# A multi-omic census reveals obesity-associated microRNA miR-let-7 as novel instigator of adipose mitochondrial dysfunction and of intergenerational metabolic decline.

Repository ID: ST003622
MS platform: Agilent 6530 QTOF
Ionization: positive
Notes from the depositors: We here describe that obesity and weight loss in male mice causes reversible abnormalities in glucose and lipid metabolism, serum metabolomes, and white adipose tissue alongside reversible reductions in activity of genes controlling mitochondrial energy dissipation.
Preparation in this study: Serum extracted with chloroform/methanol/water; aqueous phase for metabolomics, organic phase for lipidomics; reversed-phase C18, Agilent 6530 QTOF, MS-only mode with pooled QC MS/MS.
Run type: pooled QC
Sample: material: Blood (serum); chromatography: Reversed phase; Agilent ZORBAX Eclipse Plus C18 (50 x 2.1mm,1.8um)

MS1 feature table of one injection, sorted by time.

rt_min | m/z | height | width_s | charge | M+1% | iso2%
1.41 | 520.981 | 1.0e3 | 3 | - | - | -
1.41 | 68.996 | 9.9e2 | 3 | - | - | -
1.41 | 285.987 | 8.4e2 | 4 | - | - | -
1.41 | 139.002 | 5.5e3 | 2 | - | - | -
1.41 | 157.013 | 5.0e3 | 3 | - | - | -
1.41 | 460.963 | 4.7e3 | 3 | 1 | 24 | 18
1.41 | 423.008 | 4.3e3 | 4 | - | - | -
1.41 | 431.009 | 3.6e3 | 3 | - | - | -
1.41 | 637.014 | 3.2e3 | 3 | 1 | 25 | -
1.41 | 111.008 | 2.9e3 | 3 | - | - | -
1.41 | 491.088 | 1.9e3 | 3 | - | - | -
1.41 | 393.986 | 1.3e3 | 3 | - | - | -
1.41 | 873.009 | 1.2e3 | 2 | - | - | -
1.41 | 249.145 | 1.1e3 | 2 | - | - | -
1.41 | 859.018 | 1.1e3 | 3 | - | - | -
1.41 | 910.963 | 9.8e2 | 3 | 1 | 53 | -
1.41 | 344.930 | 9.4e2 | 3 | - | - | -
1.41 | 118.204 | 8.8e2 | 8 | - | - | -
1.41 | 599.052 | 8.7e2 | 1 | - | - | -
1.42 | 427.016 | 2.4e3 | 5 | 1 | 31 | -
1.42 | 652.986 | 1.7e3 | 2 | 1 | 41 | -
1.42 | 680.988 | 1.4e3 | 3 | - | - | -
1.42 | 452.009 | 1.3e3 | 4 | - | - | -
1.42 | 220.124 | 1.1e3 | 4 | - | - | -
1.42 | 459.961 | 9.5e2 | 2 | - | - | -
1.42 | 603.070 | 9.4e2 | 4 | - | - | -
1.42 | 528.091 | 9.1e2 | 3 | - | - | -
1.42 | 113.505 | 8.6e2 | 4 | - | - | -
1.42 | 158.153 | 2.8e3 | 3 | - | - | -
1.42 | 164.092 | 1.2e3 | 5 | - | - | -
1.42 | 894.990 | 1.1e3 | 3 | - | - | -
1.42 | 149.090 | 9.1e2 | 3 | - | - | -
1.42 | 413.111 | 8.7e2 | 4 | - | - | -
1.43 | 272.008 | 2.2e3 | 5 | - | - | -
1.43 | 262.997 | 1.8e3 | 4 | - | - | -
1.43 | 335.976 | 1.7e3 | 5 | - | - | -
1.43 | 442.000 | 1.4e3 | 2 | - | - | -
1.43 | 328.987 | 1.3e3 | 3 | - | - | -
1.43 | 419.315 | 9.1e2 | 10 | - | - | -
1.43 | 115.062 | 8.3e2 | 5 | - | - | -
1.43 | 148.095 | 5.4e3 | 2 | - | - | -
1.43 | 194.117 | 2.1e3 | 3 | - | - | -
1.43 | 397.056 | 1.7e3 | 6 | - | - | -
1.43 | 103.039 | 1.6e3 | 5 | - | - | -
1.43 | 472.988 | 1.4e3 | 4 | - | - | -
1.43 | 133.927 | 1.1e3 | 13 | - | - | -
1.43 | 340.062 | 9.3e2 | 3 | - | - | -
1.43 | 59.061 | 9.2e2 | 6 | - | - | -
1.44 | 170.079 | 5.6e3 | 2 | - | - | -
1.44 | 126.054 | 4.3e3 | 2 | - | - | -
1.44 | 258.981 | 2.4e3 | 3 | - | - | -
1.44 | 96.044 | 2.0e3 | 2 | - | - | -
1.44 | 295.061 | 1.5e3 | 3 | - | - | -
1.44 | 263.000 | 1.4e3 | 3 | - | - | -
1.44 | 304.913 | 1.1e3 | 3 | - | - | -
1.44 | 149.095 | 9.2e2 | 4 | - | - | -
1.44 | 139.045 | 8.4e2 | 2 | - | - | -
1.44 | 511.258 | 2.5e3 | 3 | 2 | 68 | -
1.44 | 178.121 | 1.4e3 | 8 | - | - | -
1.44 | 198.091 | 1.3e3 | 4 | - | - | -
1.44 | 334.094 | 1.3e3 | 2 | - | - | -
1.44 | 42.035 | 1.3e3 | 7 | - | - | -
1.44 | 242.984 | 1.1e3 | 7 | - | - | -
1.44 | 335.168 | 1.0e3 | 3 | - | - | -
1.44 | 227.006 | 8.9e2 | 4 | - | - | -
1.45 | 198.036 | 4.0e3 | 3 | - | - | -
1.45 | 176.052 | 2.4e3 | 2 | - | - | -
1.45 | 136.052 | 1.8e3 | 2 | - | - | -
1.45 | 174.952 | 1.6e3 | 6 | - | - | -
1.45 | 107.083 | 1.3e3 | 3 | - | - | -
1.45 | 256.133 | 1.2e3 | 2 | - | - | -
1.45 | 259.103 | 1.0e3 | 2 | - | - | -
1.45 | 247.017 | 9.2e2 | 2 | - | - | -
1.45 | 166.086 | 5.2e3 | 2 | - | - | -
1.45 | 174.034 | 2.8e3 | 4 | - | - | -
1.45 | 156.071 | 2.4e3 | 5 | - | - | -
1.45 | 104.061 | 1.7e3 | 3 | - | - | -
1.45 | 124.095 | 1.5e3 | 2 | - | - | -
1.45 | 110.012 | 1.3e3 | 2 | - | - | -
1.45 | 158.965 | 1.3e3 | 3 | - | - | -
1.45 | 130.526 | 1.0e3 | 3 | - | - | -
1.45 | 142.946 | 1.0e3 | 3 | - | - | -
1.45 | 45.035 | 9.0e2 | 3 | - | - | -
1.46 | 193.067 | 3.8e3 | 2 | 2 | 17 | -
1.46 | 185.983 | 1.2e3 | 3 | - | - | -
1.46 | 127.041 | 1.1e3 | 2 | - | - | -
1.46 | 374.104 | 1.1e3 | 2 | - | - | -
1.46 | 140.990 | 9.8e2 | 1 | - | - | -
1.46 | 88.076 | 9.5e2 | 7 | - | - | -
1.46 | 420.194 | 9.3e2 | 2 | - | - | -
1.47 | 679.102 | 2.5e3 | 4 | 1 | 31 | -
1.47 | 334.543 | 2.1e3 | 3 | - | - | -
1.47 | 415.074 | 1.9e3 | 1 | - | - | -
1.47 | 151.058 | 1.8e3 | 2 | - | - | -
1.47 | 538.126 | 1.6e3 | 3 | - | - | -
1.47 | 659.111 | 1.6e3 | 4 | - | - | -
1.47 | 179.048 | 1.3e3 | 3 | - | - | -
1.47 | 167.015 | 1.2e3 | 7 | - | - | -
1.48 | 319.064 | 4.7e3 | 2 | 2 | 37 | -
1.48 | 614.425 | 2.4e3 | 2 | - | - | -
1.48 | 139.050 | 2.3e3 | 2 | - | - | -
1.48 | 296.105 | 2.3e3 | 3 | - | - | -
1.48 | 409.085 | 2.2e3 | 3 | - | - | -
1.48 | 269.568 | 9.9e2 | 3 | - | - | -
1.48 | 765.047 | 9.0e2 | 3 | - | - | -
1.48 | 829.139 | 8.9e2 | 3 | - | - | -
1.48 | 364.070 | 8.8e2 | 1 | - | - | -
1.48 | 755.088 | 8.7e2 | 3 | - | - | -
1.48 | 241.154 | 4.6e3 | 20 | - | - | -
1.48 | 275.568 | 3.9e3 | 3 | - | - | -
1.48 | 355.073 | 3.4e3 | 3 | - | - | -
1.48 | 242.112 | 3.1e3 | 3 | - | - | -
1.48 | 308.220 | 2.8e3 | 2 | - | - | -
1.48 | 666.074 | 2.1e3 | 3 | - | - | -
1.48 | 177.031 | 1.8e3 | 2 | - | - | -
1.48 | 485.116 | 1.8e3 | 3 | - | - | -
1.48 | 625.138 | 1.7e3 | 2 | 2 | 60 | -
1.48 | 242.152 | 1.5e3 | 4 | - | - | -
1.48 | 197.051 | 1.3e3 | 4 | - | - | -
1.48 | 231.147 | 1.2e3 | 3 | - | - | -
1.48 | 381.087 | 1.0e3 | 3 | - | - | -
1.48 | 733.103 | 9.9e2 | 4 | - | - | -
1.48 | 90.508 | 8.8e2 | 4 | - | - | -
1.49 | 126.065 | 4.8e3 | 2 | - | - | -
1.49 | 689.057 | 1.9e3 | 4 | 1 | 49 | -
1.49 | 673.091 | 1.6e3 | 4 | - | - | -
1.49 | 203.116 | 1.6e3 | 3 | - | - | -
1.49 | 318.069 | 1.5e3 | 4 | - | - | -
1.49 | 765.053 | 9.5e2 | 2 | - | - | -
1.49 | 320.058 | 8.9e2 | 3 | - | - | -
1.49 | 318.071 | 1.3e3 | 3 | - | - | -
1.49 | 716.120 | 9.4e2 | 21 | - | - | -
1.49 | 223.990 | 8.8e2 | 3 | - | - | -
1.50 | 233.113 | 4.5e3 | 2 | - | - | -
1.50 | 110.035 | 3.8e3 | 3 | - | - | -
1.50 | 339.155 | 3.8e3 | 3 | 1 | 23 | -
1.50 | 348.991 | 2.6e3 | 3 | - | - | -
1.50 | 702.051 | 9.4e2 | 4 | - | - | -
1.50 | 229.976 | 5.4e3 | 3 | - | - | -
1.50 | 174.019 | 4.6e3 | 2 | - | - | -
1.50 | 260.973 | 4.1e3 | 3 | - | - | -
1.50 | 199.069 | 3.1e3 | 4 | - | - | -
1.50 | 306.156 | 1.8e3 | 3 | - | - | -
1.50 | 190.081 | 1.7e3 | 3 | - | - | -
1.50 | 327.060 | 1.4e3 | 4 | - | - | -
1.50 | 375.996 | 1.1e3 | 3 | - | - | -
1.50 | 397.050 | 1.0e3 | 4 | - | - | -
1.50 | 149.022 | 8.5e2 | 3 | - | - | -
1.51 | 319.068 | 4.5e3 | 2 | - | - | -
1.51 | 271.000 | 2.7e3 | 3 | - | - | -
1.51 | 214.002 | 1.6e3 | 3 | - | - | -
1.51 | 231.051 | 1.6e3 | 2 | - | - | -
1.51 | 190.028 | 1.5e3 | 4 | - | - | -
1.51 | 376.002 | 1.4e3 | 3 | - | - | -
1.51 | 125.529 | 1.4e3 | 4 | - | - | -
1.51 | 111.531 | 1.2e3 | 3 | - | - | -
1.51 | 255.034 | 1.1e3 | 3 | - | - | -
1.51 | 189.985 | 9.1e2 | 1 | - | - | -
1.52 | 240.097 | 3.6e3 | 2 | - | - | -
1.52 | 283.089 | 2.6e3 | 3 | - | - | -
1.52 | 91.019 | 2.0e3 | 3 | - | - | -
1.52 | 325.038 | 1.9e3 | 2 | - | - | -
1.52 | 136.045 | 1.7e3 | 3 | - | - | -
1.52 | 262.976 | 1.5e3 | 2 | - | - | -
1.52 | 127.038 | 1.1e3 | 4 | - | - | -
1.52 | 224.998 | 1.0e3 | 3 | - | - | -
1.52 | 427.088 | 1.0e3 | 3 | - | - | -
1.52 | 299.066 | 9.7e2 | 3 | - | - | -
1.52 | 157.010 | 9.5e2 | 4 | - | - | -
1.52 | 192.069 | 3.6e3 | 2 | - | - | -
1.52 | 441.297 | 9.3e2 | 4 | - | - | -
1.52 | 151.049 | 8.4e2 | 2 | - | - | -
1.53 | 230.991 | 1.3e3 | 3 | - | - | -
1.53 | 133.515 | 1.2e3 | 3 | - | - | -
1.53 | 113.964 | 1.5e3 | 9 | - | - | -
1.53 | 210.064 | 1.0e3 | 5 | - | - | -
1.53 | 142.954 | 9.9e2 | 4 | - | - | -
1.54 | 162.075 | 4.9e3 | 4 | - | - | -
1.54 | 169.047 | 2.4e3 | 6 | - | - | -
1.54 | 233.982 | 9.7e2 | 3 | - | - | -
1.54 | 213.123 | 2.3e3 | 3 | - | - | -
1.55 | 224.129 | 2.0e3 | 5 | - | - | -
1.55 | 206.045 | 1.8e3 | 3 | - | - | -
1.55 | 315.129 | 1.1e3 | 2 | - | - | -
1.55 | 80.948 | 1.0e3 | 10 | - | - | -
1.55 | 223.994 | 9.0e2 | 4 | - | - | -
1.55 | 156.066 | 2.5e3 | 3 | - | - | -
1.55 | 126.016 | 2.1e3 | 3 | - | - | -
1.55 | 123.063 | 1.2e3 | 5 | - | - | -
1.56 | 202.030 | 2.3e3 | 6 | - | - | -
1.56 | 161.003 | 1.3e3 | 6 | - | - | -
1.56 | 90.009 | 1.1e3 | 2 | - | - | -
1.56 | 154.974 | 1.1e3 | 4 | - | - | -
1.56 | 129.016 | 8.6e2 | 3 | - | - | -
1.56 | 98.985 | 2.3e3 | 10 | - | - | -
1.56 | 175.010 | 1.6e3 | 3 | - | - | -
1.56 | 265.022 | 1.3e3 | 16 | - | - | -
1.57 | 131.930 | 2.4e3 | 9 | - | - | -
1.57 | 379.101 | 1.6e3 | 1 | 2 | 35 | -
1.57 | 130.527 | 1.4e3 | 8 | - | - | -
1.57 | 122.964 | 1.0e3 | 7 | - | - | -
1.57 | 183.989 | 1.0e3 | 4 | - | - | -
1.57 | 170.014 | 1.0e3 | 2 | - | - | -
1.57 | 223.990 | 9.6e2 | 3 | - | - | -
1.57 | 229.000 | 9.1e2 | 3 | - | - | -
1.58 | 174.034 | 2.7e3 | 8 | - | - | -
1.58 | 775.213 | 2.6e3 | 3 | 1 | 34 | -
1.58 | 389.106 | 1.4e3 | 4 | - | - | -
1.58 | 198.097 | 1.0e3 | 4 | - | - | -
1.58 | 797.191 | 8.4e2 | 3 | - | - | -
1.58 | 243.082 | 2.6e3 | 3 | - | - | -
1.58 | 184.985 | 9.6e2 | 2 | - | - | -
1.59 | 136.050 | 3.1e3 | 9 | - | - | -
1.59 | 661.329 | 1.6e3 | 3 | - | - | -
1.59 | 359.069 | 1.4e3 | 3 | - | - | -
1.59 | 380.112 | 9.3e2 | 2 | - | - | -
1.59 | 154.539 | 8.5e2 | 3 | - | - | -
1.59 | 280.090 | 8.5e2 | 3 | - | - | -
1.59 | 331.167 | 4.7e3 | 3 | 2 | 33 | -
1.59 | 325.018 | 2.2e3 | 3 | - | - | -
1.59 | 513.105 | 2.1e3 | 1 | - | - | -
1.59 | 345.003 | 2.0e3 | 3 | - | - | -
1.59 | 289.041 | 1.9e3 | 3 | - | - | -
1.59 | 283.030 | 1.8e3 | 2 | - | - | -
1.59 | 224.124 | 1.7e3 | 3 | - | - | -
1.59 | 116.103 | 1.6e3 | 3 | - | - | -
1.59 | 97.028 | 1.1e3 | 3 | - | - | -
1.59 | 287.043 | 1.1e3 | 3 | - | - | -
1.60 | 162.530 | 3.0e3 | 3 | - | - | -
1.60 | 329.032 | 2.0e3 | 3 | - | - | -
1.60 | 334.973 | 1.7e3 | 4 | - | - | -
1.60 | 359.063 | 1.7e3 | 3 | - | - | -
1.60 | 511.126 | 1.5e3 | 2 | - | - | -
1.60 | 533.108 | 1.3e3 | 2 | - | - | -
1.60 | 264.057 | 1.2e3 | 2 | - | - | -
1.60 | 306.155 | 1.2e3 | 3 | - | - | -
1.60 | 207.983 | 1.1e3 | 4 | - | - | -
1.60 | 96.008 | 9.7e2 | 2 | - | - | -
1.60 | 102.050 | 8.7e2 | 2 | - | - | -
1.60 | 130.966 | 8.3e2 | 8 | - | - | -
1.60 | 180.100 | 2.3e3 | 3 | - | - | -
1.60 | 133.054 | 1.9e3 | 4 | - | - | -
1.60 | 188.036 | 1.3e3 | 2 | - | - | -
1.60 | 449.089 | 1.0e3 | 3 | - | - | -
1.60 | 106.051 | 8.6e2 | 4 | - | - | -
1.60 | 173.074 | 8.4e2 | 2 | - | - | -
1.61 | 105.054 | 2.7e3 | 3 | - | - | -
1.61 | 198.104 | 2.0e3 | 3 | - | - | -
1.61 | 127.038 | 1.5e3 | 6 | - | - | -
1.61 | 366.118 | 1.4e3 | 3 | - | - | -
1.61 | 219.040 | 1.1e3 | 3 | - | - | -
1.61 | 200.000 | 1.3e3 | 2 | - | - | -
1.61 | 213.120 | 1.2e3 | 7 | - | - | -
1.61 | 219.038 | 1.1e3 | 3 | - | - | -
1.61 | 115.038 | 1.0e3 | 2 | - | - | -
1.62 | 326.121 | 1.5e3 | 4 | - | - | -
1.62 | 172.060 | 1.5e3 | 2 | - | - | -
1.62 | 195.994 | 1.3e3 | 18 | - | - | -
1.62 | 260.073 | 1.2e3 | 2 | - | - | -
1.63 | 242.063 | 1.2e3 | 2 | - | - | -
1.63 | 146.071 | 1.0e3 | 2 | - | - | -
1.63 | 210.987 | 8.3e2 | 4 | - | - | -
1.63 | 238.093 | 2.8e3 | 3 | - | - | -
1.63 | 314.131 | 2.3e3 | 4 | - | - | -
1.63 | 174.954 | 1.6e3 | 4 | - | - | -
1.63 | 383.095 | 1.5e3 | 3 | - | - | -
1.63 | 255.993 | 9.8e2 | 7 | - | - | -
1.64 | 273.154 | 1.4e3 | 2 | - | - | -
1.64 | 151.042 | 1.0e3 | 6 | - | - | -
1.64 | 242.982 | 1.0e3 | 3 | - | - | -
1.64 | 202.026 | 1.7e3 | 3 | - | - | -
1.64 | 128.069 | 1.0e3 | 11 | - | - | -
1.64 | 185.039 | 1.0e3 | 7 | - | - | -
1.64 | 140.994 | 8.9e2 | 1 | - | - | -
1.65 | 361.136 | 5.7e3 | 3 | 1 | 33 | -
1.65 | 103.039 | 1.5e3 | 7 | - | - | -
1.65 | 378.139 | 1.2e3 | 2 | - | - | -
1.65 | 214.078 | 1.1e3 | 3 | - | - | -
1.65 | 304.137 | 2.6e3 | 3 | - | - | -
1.65 | 154.970 | 1.4e3 | 13 | - | - | -
1.65 | 456.231 | 1.2e3 | 2 | - | - | -
1.65 | 310.125 | 1.0e3 | 3 | - | - | -
1.66 | 322.130 | 1.9e3 | 4 | - | - | -
1.66 | 292.118 | 1.6e3 | 4 | - | - | -
1.66 | 124.086 | 1.0e3 | 6 | - | - | -
1.66 | 149.987 | 8.6e2 | 4 | - | - | -
1.67 | 144.061 | 2.1e3 | 16 | - | - | -
1.67 | 162.073 | 1.2e3 | 4 | - | - | -
1.67 | 102.126 | 9.6e2 | 10 | - | - | -
1.67 | 542.182 | 8.6e2 | 2 | - | - | -
1.67 | 104.069 | 8.3e2 | 3 | - | - | -
1.68 | 103.049 | 1.4e3 | 3 | - | - | -
1.68 | 377.108 | 1.1e3 | 4 | - | - | -
1.68 | 132.078 | 5.1e3 | 6 | - | - | -
1.68 | 147.071 | 4.7e3 | 4 | - | - | -
1.68 | 107.049 | 4.2e3 | 3 | - | - | -
1.68 | 233.114 | 3.6e3 | 3 | - | - | -
1.68 | 568.187 | 2.6e3 | 2 | 1 | 38 | -
1.68 | 271.978 | 2.4e3 | 4 | 1 | 17 | 42
1.68 | 192.123 | 2.3e3 | 3 | - | - | -
1.68 | 363.154 | 2.2e3 | 2 | - | - | -
1.68 | 281.001 | 1.2e3 | 2 | - | - | -
1.68 | 566.197 | 9.6e2 | 3 | - | - | -
1.68 | 257.079 | 8.8e2 | 2 | - | - | -
1.69 | 226.045 | 4.1e3 | 4 | - | - | -
1.69 | 453.049 | 3.9e3 | 3 | 1 | 27 | 47
1.69 | 95.050 | 3.6e3 | 3 | - | - | -
1.69 | 220.036 | 3.2e3 | 3 | - | - | -
1.69 | 582.175 | 2.7e3 | 2 | - | - | -
1.69 | 598.148 | 2.4e3 | 2 | 1 | 37 | -
1.69 | 175.119 | 2.4e3 | 4 | - | - | -
1.69 | 266.034 | 2.3e3 | 2 | - | - | -
1.69 | 417.074 | 2.2e3 | 2 | - | - | -
1.69 | 401.103 | 1.8e3 | 3 | - | - | -
1.69 | 385.135 | 1.3e3 | 2 | - | - | -
1.69 | 227.059 | 1.2e3 | 3 | - | - | -
1.69 | 439.053 | 1.0e3 | 2 | - | - | -
1.69 | 620.131 | 1.0e3 | 2 | - | - | -
1.69 | 139.964 | 9.8e2 | 14 | - | - | -
1.69 | 105.046 | 9.8e2 | 3 | - | - | -
1.69 | 483.101 | 9.1e2 | 2 | - | - | -
1.69 | 250.057 | 8.8e2 | 3 | - | - | -
1.69 | 77.039 | 3.6e3 | 3 | - | - | -
1.69 | 258.109 | 3.5e3 | 2 | - | - | -
1.69 | 282.007 | 3.0e3 | 3 | - | - | -
1.69 | 112.051 | 2.8e3 | 3 | - | - | -
1.69 | 147.109 | 2.7e3 | 16 | - | - | -
1.69 | 120.058 | 2.0e3 | 3 | - | - | -
1.69 | 455.054 | 1.7e3 | 2 | - | - | -
1.69 | 296.065 | 1.6e3 | 2 | - | - | -
1.69 | 433.118 | 9.4e2 | 3 | - | - | -
1.69 | 118.174 | 8.4e2 | 10 | - | - | -
1.70 | 280.091 | 5.2e3 | 3 | - | - | -
1.70 | 163.060 | 1.1e3 | 9 | - | - | -
1.70 | 454.048 | 9.7e2 | 3 | - | - | -
1.70 | 371.162 | 8.5e2 | 3 | - | - | -
1.70 | 109.072 | 9.9e2 | 3 | - | - | -
1.71 | 307.088 | 2.3e3 | 2 | - | - | -
1.71 | 515.106 | 1.3e3 | 2 | - | - | -
1.71 | 134.080 | 9.2e2 | 4 | - | - | -
1.71 | 353.134 | 3.4e3 | 3 | - | - | -
1.71 | 348.160 | 1.1e3 | 3 | - | - | -
1.72 | 365.170 | 9.7e2 | 2 | - | - | -
1.72 | 232.127 | 8.7e2 | 2 | - | - | -
1.72 | 120.064 | 1.2e3 | 3 | - | - | -
1.72 | 146.073 | 1.1e3 | 4 | - | - | -
1.72 | 153.041 | 1.1e3 | 6 | - | - | -
1.72 | 124.086 | 1.0e3 | 6 | - | - | -
1.72 | 188.127 | 9.4e2 | 3 | - | - | -
1.73 | 224.128 | 1.6e3 | 15 | - | - | -
1.73 | 191.054 | 1.5e3 | 3 | - | - | -
1.73 | 122.964 | 1.3e3 | 9 | - | - | -
1.73 | 161.004 | 9.4e2 | 6 | - | - | -
1.74 | 228.085 | 2.8e3 | 4 | - | - | -
1.74 | 167.013 | 1.8e3 | 11 | - | - | -
1.74 | 305.100 | 1.6e3 | 3 | - | - | -
1.74 | 327.080 | 1.4e3 | 3 | - | - | -
1.74 | 142.957 | 1.4e3 | 10 | - | - | -
1.74 | 119.088 | 1.3e3 | 3 | - | - | -
1.74 | 180.989 | 8.9e2 | 7 | - | - | -
1.74 | 158.963 | 4.7e3 | 11 | 1 | 12 | -
1.74 | 130.008 | 3.3e3 | 16 | - | - | -
1.74 | 208.064 | 2.0e3 | 3 | - | - | -
1.74 | 122.966 | 1.4e3 | 3 | - | - | -
1.74 | 84.960 | 1.3e3 | 10 | - | - | -
1.74 | 186.071 | 1.3e3 | 3 | - | - | -
1.75 | 223.988 | 1.3e3 | 4 | - | - | -
1.75 | 139.964 | 1.2e3 | 4 | - | - | -
1.75 | 128.067 | 1.1e3 | 5 | - | - | -
1.75 | 944.989 | 8.4e2 | 8 | - | - | -
1.75 | 194.118 | 3.5e3 | 3 | - | - | -
1.75 | 130.047 | 3.0e3 | 3 | - | - | -
1.75 | 371.605 | 1.7e3 | 4 | 2 | 48 | -
1.75 | 184.985 | 1.3e3 | 7 | - | - | -
1.75 | 160.130 | 1.1e3 | 7 | - | - | -
1.76 | 125.986 | 5.3e3 | 16 | - | - | -
1.76 | 172.956 | 4.7e3 | 15 | - | - | -
1.76 | 221.092 | 4.3e3 | 2 | - | - | -
1.76 | 116.976 | 1.7e3 | 11 | - | - | -
1.76 | 156.058 | 1.4e3 | 3 | - | - | -
1.76 | 280.994 | 1.1e3 | 3 | - | - | -
1.76 | 96.961 | 9.3e2 | 14 | - | - | -
1.76 | 102.013 | 4.1e3 | 15 | - | - | -
1.76 | 179.991 | 2.4e3 | 5 | - | - | -
1.76 | 371.602 | 1.8e3 | 3 | 2 | 44 | -
1.76 | 185.039 | 1.1e3 | 4 | - | - | -
1.76 | 207.986 | 8.9e2 | 6 | - | - | -
1.77 | 89.507 | 5.0e3 | 6 | - | - | -
1.77 | 81.521 | 3.1e3 | 16 | - | - | -
1.77 | 174.955 | 1.8e3 | 15 | - | - | -
1.77 | 230.153 | 1.6e3 | 3 | - | - | -
1.77 | 91.506 | 1.3e3 | 3 | - | - | -
1.77 | 81.938 | 1.2e3 | 6 | - | - | -
1.77 | 130.965 | 1.2e3 | 9 | - | - | -
1.77 | 131.930 | 2.5e3 | 16 | - | - | -
1.77 | 188.092 | 2.4e3 | 3 | - | - | -
1.77 | 103.038 | 1.6e3 | 12 | - | - | -
1.77 | 316.111 | 1.0e3 | 3 | - | - | -
1.77 | 133.927 | 1.0e3 | 5 | - | - | -
1.78 | 238.981 | 1.8e3 | 1 | - | - | -
